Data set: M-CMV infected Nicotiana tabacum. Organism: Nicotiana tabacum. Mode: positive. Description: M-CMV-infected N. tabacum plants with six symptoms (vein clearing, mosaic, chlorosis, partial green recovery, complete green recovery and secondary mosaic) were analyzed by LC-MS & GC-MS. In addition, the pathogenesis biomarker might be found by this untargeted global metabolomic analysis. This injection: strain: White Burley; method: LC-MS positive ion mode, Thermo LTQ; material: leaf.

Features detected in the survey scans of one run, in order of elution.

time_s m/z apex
336 329.5 2.8e4
336 122.4 1.9e4
336 864.6 1.8e4
336 921.9 1.6e4
336 891.8 1.5e4
336 843.8 2.7e4
336 718.7 1.5e4
336 985.5 1.2e4
337 337.4 2.0e4
337 717.8 1.5e4
337 315.3 1.5e4
337 308.0 5.0e4
337 874.9 4.7e4
337 628.0 4.6e4
337 849.9 4.5e4
337 901.9 3.8e4
337 900.8 3.7e4
337 911.5 3.1e4
337 858.3 2.9e4
337 823.9 2.9e4
337 822.8 2.8e4
337 291.3 2.6e4
337 909.6 2.6e4
337 865.8 2.4e4
337 863.7 2.3e4
337 899.0 2.2e4
337 630.1 2.1e4
337 986.4 1.8e4
337 971.3 1.8e4
337 825.9 1.7e4
337 889.7 1.6e4
337 287.3 1.5e4
337 715.9 1.3e4
337 928.3 4.5e4
337 424.5 3.0e4
337 851.9 2.2e4
337 929.9 2.2e4
337 346.3 1.8e4
337 519.6 1.7e4
337 944.4 1.2e4
337 926.1 1.2e4
338 496.6 5.5e4
338 372.4 3.7e4
338 292.3 3.5e4
338 380.4 3.5e4
338 865.0 2.4e4
338 336.4 2.1e4
338 371.7 1.8e4
338 377.5 1.6e4
338 891.2 1.5e4
338 385.5 1.5e4
338 996.0 1.4e4
338 927.0 1.4e4
338 894.8 1.3e4
338 991.9 2.2e4
338 860.6 1.7e4
338 330.3 1.5e4
339 912.4 4.0e4
339 726.0 1.6e4
339 394.4 1.2e4
339 975.7 1.2e4
339 731.8 2.6e4
339 270.5 2.4e4
339 350.4 2.2e4
339 828.8 2.0e4
339 449.6 1.7e4
340 613.7 4.4e4
340 743.8 2.7e4
340 427.4 2.5e4
340 646.6 1.2e4
340 538.2 5.5e4
341 792.8 1.6e4
341 797.8 3.2e4
341 911.0 2.4e4
341 323.3 1.4e4
342 349.5 2.6e4
342 842.9 1.9e4
342 833.0 1.4e4
342 890.1 1.3e4
342 864.0 1.2e4
343 904.7 5.9e4
343 600.5 2.3e4
343 300.5 1.8e4
343 932.1 1.5e4
343 842.0 1.4e4
343 849.9 2.8e4
343 278.5 4.2e4
343 829.9 3.3e4
343 311.4 2.6e4
343 877.7 2.4e4
344 271.3 5.3e4
344 832.1 4.7e4
344 305.4 2.9e4
344 317.3 2.7e4
344 357.3 2.7e4
344 909.0 2.2e4
344 334.2 1.7e4
344 843.9 1.2e4
344 569.9 1.2e4
344 684.3 6.8e4
344 685.4 5.8e4
344 568.1 2.3e4
344 848.7 2.0e4
344 989.9 1.5e4
345 827.8 2.9e4
345 975.8 2.8e4
345 971.4 2.7e4
345 826.8 2.3e4
345 295.1 1.5e4
345 856.8 1.2e4
345 783.8 2.9e4
345 894.9 2.4e4
345 679.8 1.4e4
345 448.3 1.3e4
346 951.7 1.5e4
346 900.1 2.5e4
346 936.8 2.4e4
346 778.2 1.7e4
346 953.9 1.6e4
346 952.8 1.5e4
346 947.8 1.5e4
346 310.6 1.2e4
347 901.9 6.7e4
347 878.2 4.5e4
347 697.5 2.5e4
347 785.9 2.5e4
347 998.2 2.4e4
347 918.0 2.2e4
347 864.9 2.0e4
347 861.8 1.7e4
347 105.2 1.7e4
347 331.4 1.6e4
347 907.8 3.7e4
347 648.0 3.1e4
347 797.8 2.3e4
347 890.7 1.8e4
347 998.9 1.6e4
347 516.5 1.5e4
347 925.9 1.5e4
347 400.3 1.5e4
347 599.5 1.3e4
347 968.5 1.2e4
347 695.8 2.8e4
347 926.8 2.5e4
347 995.2 2.0e4
347 968.1 2.0e4
347 632.8 1.7e4
347 950.0 1.7e4
347 883.0 1.6e4
347 993.8 1.3e4
347 600.5 1.3e4
347 509.6 1.2e4
347 819.8 1.2e4
347 822.9 1.2e4
348 698.4 6.3e4
348 703.9 5.0e4
348 973.7 3.2e4
348 228.3 2.9e4
348 980.5 1.9e4
348 374.4 3.3e4
348 933.9 2.8e4
348 936.2 2.7e4
348 379.4 2.7e4
348 916.8 1.9e4
348 672.1 1.6e4
349 880.9 3.7e4
349 696.4 3.2e4
349 908.8 2.4e4
349 932.8 2.3e4
349 957.5 2.2e4
349 670.9 2.0e4
349 825.9 1.9e4
349 609.5 1.8e4
349 610.4 1.7e4
349 309.4 1.5e4
349 996.1 1.5e4
349 977.7 1.5e4
349 597.5 1.4e4
349 868.8 1.4e4
349 239.2 1.2e4
349 546.6 1.2e4
349 648.6 5.4e4
349 912.6 5.2e4
349 928.7 5.0e4
349 340.5 2.1e4
349 927.8 1.8e4
349 893.9 1.8e4
349 952.5 1.6e4
349 597.8 1.5e4
349 708.0 1.4e4
349 524.7 1.4e4
349 942.0 1.4e4
349 896.7 1.4e4
349 951.0 1.3e4
349 978.1 1.2e4
349 208.2 1.2e4
350 910.0 5.5e4
350 916.0 2.2e4
350 882.7 2.1e4
350 643.6 1.5e4
